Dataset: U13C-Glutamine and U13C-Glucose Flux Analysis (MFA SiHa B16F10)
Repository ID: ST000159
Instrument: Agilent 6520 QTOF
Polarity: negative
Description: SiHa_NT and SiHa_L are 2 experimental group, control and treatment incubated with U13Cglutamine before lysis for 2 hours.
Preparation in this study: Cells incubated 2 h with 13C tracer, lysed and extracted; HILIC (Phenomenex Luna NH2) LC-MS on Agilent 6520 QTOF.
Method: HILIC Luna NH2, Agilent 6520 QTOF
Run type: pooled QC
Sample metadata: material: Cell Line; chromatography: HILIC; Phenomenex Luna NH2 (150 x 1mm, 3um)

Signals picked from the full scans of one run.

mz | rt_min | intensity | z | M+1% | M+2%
535.087 | 20.82 | 3.0e3 | - | - | -
208.073 | 20.82 | 1.8e3 | - | - | -
390.817 | 20.82 | 1.7e3 | - | - | -
312.899 | 20.84 | 3.8e3 | - | - | -
596.822 | 20.84 | 1.7e3 | - | - | -
212.913 | 20.85 | 3.8e3 | - | - | -
560.809 | 20.87 | 1.7e3 | - | - | -
332.871 | 20.87 | 1.6e3 | - | - | -
535.587 | 20.87 | 1.2e3 | 2 | 98 | -
230.860 | 20.90 | 1.8e3 | - | - | -
312.840 | 20.90 | 1.5e3 | - | - | -
177.030 | 20.92 | 1.8e3 | - | - | -
330.998 | 20.92 | 1.7e3 | - | - | -
350.915 | 20.92 | 1.3e3 | - | - | -
296.879 | 20.92 | 1.1e3 | - | - | -
408.832 | 20.94 | 2.3e3 | - | - | -
311.093 | 20.94 | 1.4e3 | - | - | -
254.904 | 20.95 | 2.1e3 | - | - | -
362.904 | 20.95 | 1.4e3 | - | - | -
196.994 | 20.95 | 1.3e3 | - | - | -
311.097 | 20.95 | 1.3e3 | - | - | -
368.809 | 20.97 | 1.9e3 | - | - | -
432.264 | 20.97 | 1.3e3 | - | - | -
314.882 | 20.99 | 1.7e3 | - | - | -
514.949 | 20.99 | 1.5e3 | 1 | 42 | -
432.830 | 21.02 | 1.3e3 | - | - | -
490.796 | 21.04 | 2.0e3 | 2 | 30 | -
192.072 | 21.04 | 1.3e3 | - | - | -
331.901 | 21.04 | 1.2e3 | - | - | -
434.973 | 21.05 | 2.4e3 | 1 | 39 | -
332.869 | 21.05 | 1.6e3 | - | - | -
446.779 | 21.05 | 1.2e3 | - | - | -
329.034 | 21.05 | 1.1e3 | - | - | -
208.937 | 21.07 | 1.7e3 | - | - | -
543.854 | 21.07 | 1.4e3 | - | - | -
193.905 | 21.07 | 1.3e3 | - | - | -
330.994 | 21.09 | 1.6e3 | - | - | -
194.906 | 21.10 | 3.6e3 | - | - | -
358.881 | 21.10 | 1.6e3 | - | - | -
553.819 | 21.10 | 1.2e3 | - | - | -
624.812 | 21.10 | 1.2e3 | - | - | -
374.857 | 21.12 | 2.8e3 | 1 | 29 | -
557.889 | 21.12 | 2.0e3 | - | - | -
192.953 | 21.12 | 1.7e3 | - | - | -
276.931 | 21.12 | 1.5e3 | - | - | -
177.035 | 21.14 | 1.8e3 | - | - | -
368.803 | 21.14 | 1.8e3 | - | - | -
285.096 | 21.14 | 1.6e3 | - | - | -
356.846 | 21.14 | 1.3e3 | - | - | -
503.960 | 21.15 | 2.9e3 | - | - | -
330.895 | 21.15 | 2.6e3 | - | - | -
271.879 | 21.15 | 1.5e3 | - | - | -
423.994 | 21.15 | 1.4e3 | - | - | -
516.841 | 21.15 | 1.2e3 | - | - | -
350.916 | 21.15 | 1.2e3 | - | - | -
150.943 | 21.15 | 1.2e3 | - | - | -
580.816 | 21.17 | 3.1e3 | - | - | -
541.930 | 21.17 | 2.4e3 | - | - | -
198.956 | 21.17 | 1.8e3 | - | - | -
520.849 | 21.19 | 3.8e3 | - | - | -
390.819 | 21.19 | 1.4e3 | - | - | -
640.780 | 21.19 | 1.2e3 | - | - | -
658.793 | 21.20 | 1.3e3 | - | - | -
312.988 | 21.22 | 2.6e3 | - | - | -
490.800 | 21.22 | 2.5e3 | - | - | -
408.829 | 21.22 | 2.2e3 | 1 | 35 | -
368.807 | 21.22 | 1.7e3 | - | - | -
452.823 | 21.22 | 1.7e3 | - | - | -
382.908 | 21.22 | 1.3e3 | - | - | -
272.931 | 21.22 | 1.3e3 | - | - | -
320.887 | 21.24 | 1.2e3 | - | - | -
581.817 | 21.24 | 1.2e3 | - | - | -
390.864 | 21.24 | 1.2e3 | - | - | -
230.862 | 21.25 | 1.6e3 | - | - | -
272.938 | 21.25 | 1.5e3 | - | - | -
254.958 | 21.25 | 1.2e3 | - | - | -
360.941 | 21.25 | 1.1e3 | - | - | -
422.863 | 21.27 | 1.5e3 | - | - | -
317.894 | 21.29 | 2.4e3 | - | - | -
314.886 | 21.29 | 1.9e3 | - | - | -
604.814 | 21.29 | 1.8e3 | - | - | -
275.108 | 21.30 | 1.5e3 | - | - | -
624.828 | 21.30 | 1.4e3 | - | - | -
356.852 | 21.30 | 1.2e3 | - | - | -
307.079 | 21.32 | 2.6e3 | - | - | -
285.052 | 21.32 | 2.1e3 | - | - | -
265.005 | 21.34 | 1.4e3 | - | - | -
272.093 | 21.34 | 1.3e3 | - | - | -
486.983 | 21.35 | 1.8e3 | - | - | -
285.100 | 21.35 | 1.6e3 | - | - | -
413.869 | 21.37 | 3.3e3 | - | - | -
598.829 | 21.37 | 1.3e3 | - | - | -
538.942 | 21.37 | 1.3e3 | - | - | -
270.936 | 21.39 | 3.2e3 | - | - | -
308.839 | 21.39 | 2.2e3 | - | - | -
252.926 | 21.39 | 1.3e3 | - | - | -
564.906 | 21.40 | 2.2e3 | - | - | -
193.056 | 21.40 | 1.8e3 | - | - | -
332.876 | 21.40 | 1.4e3 | - | - | -
489.986 | 21.42 | 3.7e3 | - | - | -
522.921 | 21.42 | 3.5e3 | - | - | -
409.015 | 21.42 | 1.8e3 | - | - | -
256.962 | 21.42 | 1.2e3 | - | - | -
276.882 | 21.44 | 2.5e3 | - | - | -
455.833 | 21.44 | 2.3e3 | - | - | -
560.869 | 21.44 | 1.8e3 | - | - | -
323.028 | 21.44 | 1.7e3 | - | - | -
384.986 | 21.44 | 1.7e3 | - | - | -
312.839 | 21.44 | 1.6e3 | - | - | -
563.882 | 21.44 | 1.5e3 | - | - | -
276.928 | 21.44 | 1.4e3 | - | - | -
640.780 | 21.44 | 1.3e3 | 1 | 53 | -
485.976 | 21.45 | 4.1e3 | 1 | 52 | -
523.930 | 21.45 | 2.2e3 | - | - | -
410.021 | 21.45 | 1.8e3 | - | - | -
323.032 | 21.45 | 1.7e3 | - | - | -
563.889 | 21.45 | 1.6e3 | - | - | -
761.769 | 21.45 | 1.5e3 | - | - | -
444.956 | 21.47 | 2.5e3 | - | - | -
248.872 | 21.47 | 2.0e3 | - | - | -
138.936 | 21.47 | 1.9e3 | - | - | -
372.968 | 21.47 | 1.7e3 | - | - | -
407.006 | 21.47 | 1.5e3 | - | - | -
595.822 | 21.47 | 1.4e3 | - | - | -
254.961 | 21.47 | 1.4e3 | - | - | -
452.826 | 21.49 | 1.5e3 | - | - | -
445.964 | 21.49 | 1.5e3 | - | - | -
297.029 | 21.49 | 1.4e3 | - | - | -
416.271 | 21.49 | 1.2e3 | - | - | -
330.896 | 21.50 | 2.5e3 | - | - | -
529.939 | 21.50 | 1.8e3 | - | - | -
233.062 | 21.50 | 1.4e3 | - | - | -
597.826 | 21.50 | 1.4e3 | - | - | -
488.982 | 21.52 | 3.5e3 | - | - | -
484.881 | 21.52 | 2.2e3 | - | - | -
362.900 | 21.52 | 2.2e3 | - | - | -
490.986 | 21.52 | 2.0e3 | - | - | -
272.938 | 21.52 | 1.3e3 | - | - | -
462.963 | 21.52 | 1.3e3 | - | - | -
253.022 | 21.54 | 2.8e3 | - | - | -
406.006 | 21.54 | 2.0e3 | - | - | -
196.996 | 21.54 | 1.9e3 | - | - | -
276.879 | 21.54 | 1.8e3 | - | - | -
582.884 | 21.54 | 1.5e3 | - | - | -
356.845 | 21.54 | 1.2e3 | - | - | -
249.021 | 21.54 | 1.2e3 | - | - | -
356.996 | 21.55 | 2.8e3 | 1 | 38 | -
638.913 | 21.55 | 1.4e3 | - | - | -
560.811 | 21.57 | 2.1e3 | - | - | -
254.957 | 21.57 | 1.4e3 | - | - | -
198.998 | 21.57 | 1.3e3 | - | - | -
638.904 | 21.57 | 1.3e3 | - | - | -
312.986 | 21.59 | 3.0e3 | - | - | -
404.996 | 21.59 | 1.6e3 | - | - | -
529.953 | 21.59 | 1.5e3 | - | - | -
448.991 | 21.60 | 1.5e3 | 1 | 43 | -
355.999 | 21.62 | 1.4e3 | - | - | -
620.876 | 21.62 | 1.3e3 | - | - | -
330.997 | 21.64 | 2.0e3 | - | - | -
252.925 | 21.64 | 2.0e3 | - | - | -
546.842 | 21.64 | 1.5e3 | - | - | -
529.963 | 21.64 | 1.5e3 | - | - | -
584.956 | 21.64 | 1.2e3 | - | - | -
78.961 | 21.65 | 2.9e3 | - | - | -
516.844 | 21.65 | 1.3e3 | - | - | -
528.967 | 21.67 | 2.7e3 | - | - | -
570.958 | 21.67 | 1.7e3 | - | - | -
658.801 | 21.67 | 1.4e3 | - | - | -
296.885 | 21.67 | 1.4e3 | - | - | -
755.862 | 21.67 | 1.3e3 | - | - | -
255.235 | 21.67 | 1.2e3 | - | - | -
625.920 | 21.67 | 1.2e3 | - | - | -
587.935 | 21.69 | 3.4e3 | - | - | -
463.978 | 21.69 | 2.7e3 | - | - | -
532.987 | 21.69 | 2.0e3 | - | - | -
483.885 | 21.69 | 1.8e3 | - | - | -
550.957 | 21.69 | 1.7e3 | 1 | 55 | -
208.073 | 21.69 | 1.5e3 | - | - | -
236.909 | 21.69 | 1.4e3 | - | - | -
513.981 | 21.69 | 1.4e3 | - | - | -
664.789 | 21.69 | 1.1e3 | - | - | -
643.927 | 21.70 | 3.3e3 | - | - | -
285.049 | 21.70 | 2.5e3 | - | - | -
196.994 | 21.70 | 1.9e3 | - | - | -
449.001 | 21.70 | 1.8e3 | - | - | -
193.058 | 21.70 | 1.5e3 | - | - | -
586.918 | 21.70 | 1.4e3 | - | - | -
755.869 | 21.70 | 1.4e3 | - | - | -
591.954 | 21.70 | 1.1e3 | - | - | -
661.941 | 21.72 | 3.1e3 | 1 | 33 | -
510.000 | 21.72 | 2.5e3 | - | - | -
726.798 | 21.72 | 1.8e3 | 1 | 62 | -
561.852 | 21.72 | 1.8e3 | - | - | -
699.888 | 21.72 | 1.5e3 | - | - | -
235.921 | 21.72 | 1.1e3 | - | - | -
393.961 | 21.74 | 2.2e3 | - | - | -
552.960 | 21.74 | 2.1e3 | - | - | -
484.885 | 21.74 | 2.1e3 | - | - | -
687.936 | 21.74 | 1.6e3 | - | - | -
739.894 | 21.74 | 1.3e3 | - | - | -
